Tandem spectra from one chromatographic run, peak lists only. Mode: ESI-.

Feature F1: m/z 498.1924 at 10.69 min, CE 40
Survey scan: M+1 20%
80.002 59
101.131 64
106.975 65
128.035 83
302.305 65
306.076 100
348.319 60
428.172 65

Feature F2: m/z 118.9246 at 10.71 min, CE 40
67.996 1
99.926 2
101.924 7
101.930 1
118.925 100

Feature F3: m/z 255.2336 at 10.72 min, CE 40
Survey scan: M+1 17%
50.973 1
255.234 100

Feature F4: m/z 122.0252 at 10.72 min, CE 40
66.035 36
78.099 9
93.005 10
94.030 100
122.025 73

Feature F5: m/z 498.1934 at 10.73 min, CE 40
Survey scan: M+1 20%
54.782 91
62.798 81
65.157 99
69.821 90
84.924 96
211.575 94
221.256 100
285.525 90
363.572 100
456.241 90

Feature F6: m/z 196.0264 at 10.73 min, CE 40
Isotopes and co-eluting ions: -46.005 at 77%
60.004 56
87.881 52
97.931 76
132.013 100
133.010 80

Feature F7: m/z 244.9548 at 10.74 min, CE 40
142.925 100
143.925 7
244.955 46

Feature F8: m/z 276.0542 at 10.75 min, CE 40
59.899 20
130.018 66
131.014 100
142.926 28
145.030 32
232.047 34
276.056 39

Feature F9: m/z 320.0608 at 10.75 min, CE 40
71.242 68
73.211 73
80.795 66
85.135 78
85.142 73
96.062 94
98.572 86
114.845 75
117.712 75
137.607 90
143.108 100

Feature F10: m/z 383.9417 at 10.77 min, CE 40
53.039 22
59.014 100
78.010 24
235.973 34
264.301 30
302.294 38

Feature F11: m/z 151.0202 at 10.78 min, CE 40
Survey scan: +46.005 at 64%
131.014 100
132.014 38
136.017 22

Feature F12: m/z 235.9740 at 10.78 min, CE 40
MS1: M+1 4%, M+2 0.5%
59.014 100
191.984 8
235.974 5

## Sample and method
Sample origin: Mus musculus
Acquired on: Thermo Q Exactive HF hybrid Orbitrap
Study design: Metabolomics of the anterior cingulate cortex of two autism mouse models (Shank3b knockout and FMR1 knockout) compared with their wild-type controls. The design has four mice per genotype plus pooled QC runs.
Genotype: wild type
Strain: C57 (wild-type control for Shank3b)
Material: anterior cingulate cortex
Run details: treatment: WT
Title: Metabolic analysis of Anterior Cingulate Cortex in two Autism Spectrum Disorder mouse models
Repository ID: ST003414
